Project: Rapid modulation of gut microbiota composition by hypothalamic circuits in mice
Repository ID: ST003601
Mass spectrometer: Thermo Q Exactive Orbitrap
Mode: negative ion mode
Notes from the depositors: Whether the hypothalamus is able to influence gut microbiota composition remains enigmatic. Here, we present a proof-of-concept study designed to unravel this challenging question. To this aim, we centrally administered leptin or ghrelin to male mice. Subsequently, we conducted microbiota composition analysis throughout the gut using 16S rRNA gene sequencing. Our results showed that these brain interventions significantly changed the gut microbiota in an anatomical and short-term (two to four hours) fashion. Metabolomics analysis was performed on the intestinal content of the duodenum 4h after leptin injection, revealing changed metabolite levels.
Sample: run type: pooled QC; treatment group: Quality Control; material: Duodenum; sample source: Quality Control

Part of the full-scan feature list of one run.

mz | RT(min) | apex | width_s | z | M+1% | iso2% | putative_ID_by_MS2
110.977 | 3.03 | 2.1e7 | 13 | 1 | 1 | 1 |
206.047 | 3.03 | 1.3e7 | 13 | 1 | 10 | - |
242.023 | 3.03 | 2.1e6 | 13 | - | - | - |
318.029 | 3.03 | 1.7e6 | 13 | - | - | - |
269.041 | 3.03 | 1.1e6 | 13 | - | - | - |
86.000 | 3.03 | 9.9e5 | 13 | - | - | - |
126.906 | 3.09 | 3.2e7 | 16 | - | - | - |
172.912 | 3.09 | 8.0e5 | 13 | - | - | - |
91.004 | 3.19 | 7.7e7 | 19 | 1 | 3 | - |
196.977 | 3.19 | 4.8e6 | 16 | 1 | 4 | 4 |
512.269 | 3.30 | 7.9e7 | 26 | 1 | 30 | 2 | C26H42NO7S-
498.290 | 3.30 | 7.6e7 | 16 | 1 | 30 | 3 |
496.274 | 3.30 | 3.4e7 | 10 | 1 | 28 | - |
61.988 | 3.30 | 2.0e7 | 16 | - | - | - |
510.253 | 3.30 | 5.3e6 | 13 | 1 | 28 | - |
103.005 | 3.30 | 4.7e6 | 16 | 1 | 3 | - |
80.975 | 3.30 | 4.6e6 | 13 | - | - | - |
126.937 | 3.30 | 3.8e6 | 10 | 1 | 2 | 63 |
135.972 | 3.30 | 2.4e6 | 29 | - | - | - |
86.000 | 3.30 | 1.4e6 | 19 | - | - | - |
333.007 | 3.30 | 1.4e6 | 13 | - | - | - |
275.023 | 3.30 | 1.1e6 | 10 | - | - | - |
119.036 | 3.30 | 9.5e5 | 10 | - | - | - |
494.258 | 3.30 | 9.0e5 | 10 | 1 | 24 | - |
545.278 | 3.30 | 7.7e5 | 10 | - | - | - |
189.041 | 3.35 | 5.1e6 | 13 | 1 | 8 | - |
245.984 | 3.35 | 4.0e6 | 10 | - | - | - |
381.102 | 3.35 | 3.8e6 | 13 | 1 | 20 | - |
117.021 | 3.35 | 3.1e6 | 26 | - | - | - |
498.255 | 3.35 | 2.9e6 | 10 | 1 | 28 | - |
365.070 | 3.35 | 2.5e6 | 13 | 1 | 17 | - |
194.046 | 3.35 | 1.8e6 | 13 | - | - | - | C9H8NO4-
218.966 | 3.35 | 1.4e6 | 10 | - | - | - |
199.073 | 3.35 | 1.3e6 | 16 | 1 | 9 | - |
214.019 | 3.35 | 1.1e6 | 13 | - | - | - |
375.166 | 3.35 | 8.6e5 | 16 | 1 | 14 | - |
133.015 | 3.35 | 7.4e5 | 13 | - | - | - |
226.997 | 3.41 | 2.0e6 | 13 | - | - | - |
308.154 | 3.41 | 7.3e5 | 19 | 1 | 13 | - |
188.057 | 3.46 | 2.1e7 | 16 | 1 | 8 | 1 |
146.047 | 3.52 | 8.0e6 | 16 | 1 | 4 | - |
195.052 | 3.52 | 3.9e6 | 16 | 1 | 5 | - |
185.023 | 3.52 | 2.7e6 | 16 | 1 | 4 | 28 |
212.042 | 3.57 | 1.5e6 | 16 | - | - | - |
149.047 | 3.57 | 1.4e6 | 16 | 1 | 5 | - |
209.042 | 3.57 | 1.2e6 | 13 | 1 | 6 | - |
132.869 | 3.57 | 1.0e6 | 20 | - | - | - |
351.069 | 3.62 | 1.0e6 | 16 | 1 | 15 | 7 |
254.015 | 3.62 | 7.7e5 | 20 | 1 | 7 | - |
146.029 | 3.68 | 6.6e6 | 16 | - | - | - |
150.036 | 3.73 | 1.4e6 | 16 | - | - | - |
128.037 | 3.73 | 1.1e6 | 16 | - | - | - |
232.065 | 3.73 | 9.1e5 | 13 | - | - | - |
91.004 | 3.79 | 7.8e7 | 20 | - | - | - |
89.025 | 3.79 | 6.3e6 | 33 | - | - | - |
512.269 | 4.12 | 2.6e7 | 20 | 1 | 28 | 2 | C26H42NO7S-
86.000 | 4.22 | 1.1e6 | 13 | - | - | - |
212.003 | 4.22 | 9.4e5 | 13 | 1 | 7 | - |
217.083 | 4.33 | 1.8e6 | 16 | 1 | 9 | - |
132.869 | 4.33 | 9.3e5 | 13 | - | - | - |
259.093 | 4.33 | 7.2e5 | 13 | - | - | - |
89.025 | 4.39 | 5.6e6 | 85 | - | - | - |
312.095 | 4.39 | 4.9e6 | 13 | 1 | 10 | - |
61.988 | 4.39 | 3.4e6 | 23 | - | - | - |
302.066 | 4.39 | 1.0e6 | 13 | - | - | - |
132.993 | 4.39 | 7.6e5 | 26 | - | - | - |
254.982 | 4.44 | 3.4e6 | 19 | 1 | 6 | 4 | C6H7O9S-
174.042 | 4.49 | 3.5e6 | 16 | 1 | 6 | 1 |
747.519 | 4.49 | 1.1e6 | 23 | 1 | 42 | 12 |
136.029 | 4.49 | 7.5e5 | 10 | 1 | 9 | - |
135.033 | 4.55 | 9.1e7 | 16 | 1 | 5 | 3 |
149.996 | 4.55 | 5.0e6 | 133 | - | - | - |
181.038 | 4.55 | 2.4e6 | 16 | 1 | 6 | 3 |
171.009 | 4.55 | 2.0e6 | 16 | - | - | - |
279.995 | 4.55 | 1.1e6 | 16 | 1 | 9 | 7 |
128.037 | 4.55 | 1.1e6 | 65 | - | - | - |
180.982 | 4.55 | 7.4e5 | 16 | - | - | - |
91.004 | 4.60 | 8.1e7 | 29 | 1 | 2 | - |
136.030 | 4.60 | 1.2e6 | 13 | 1 | 5 | - |
68.995 | 4.60 | 8.8e5 | 16 | - | - | - |
185.023 | 4.71 | 5.9e6 | 30 | - | - | - |
187.020 | 4.71 | 1.8e6 | 30 | - | - | - |
212.042 | 4.71 | 1.4e6 | 26 | 1 | 4 | - |
149.047 | 4.71 | 1.3e6 | 36 | 1 | 5 | - |
132.869 | 4.76 | 1.0e6 | 10 | - | - | - |
134.049 | 4.76 | 9.0e5 | 16 | 1 | 7 | - |
187.073 | 4.82 | 5.2e6 | 20 | 1 | 6 | 1 |
61.988 | 4.87 | 5.7e6 | 36 | - | - | - |
147.031 | 4.87 | 2.8e6 | 49 | 1 | 6 | - |
86.000 | 4.87 | 1.4e6 | 52 | - | - | - |
135.972 | 4.87 | 1.2e6 | 36 | - | - | - |
132.869 | 4.87 | 1.1e6 | 16 | - | - | - |
68.996 | 4.87 | 1.0e6 | 23 | - | - | - |
226.997 | 4.93 | 5.2e6 | 20 | 1 | 6 | 4 |
195.052 | 4.93 | 3.0e6 | 36 | 1 | 6 | 1 |
254.015 | 4.93 | 1.7e6 | 26 | 1 | 6 | - |
404.193 | 4.93 | 7.7e5 | 13 | 1 | 20 | - |
91.004 | 4.99 | 8.1e7 | 42 | - | - | - |
279.039 | 5.04 | 8.9e6 | 16 | 1 | 9 | 33 |
173.010 | 5.04 | 4.6e6 | 33 | 1 | 7 | 1 |
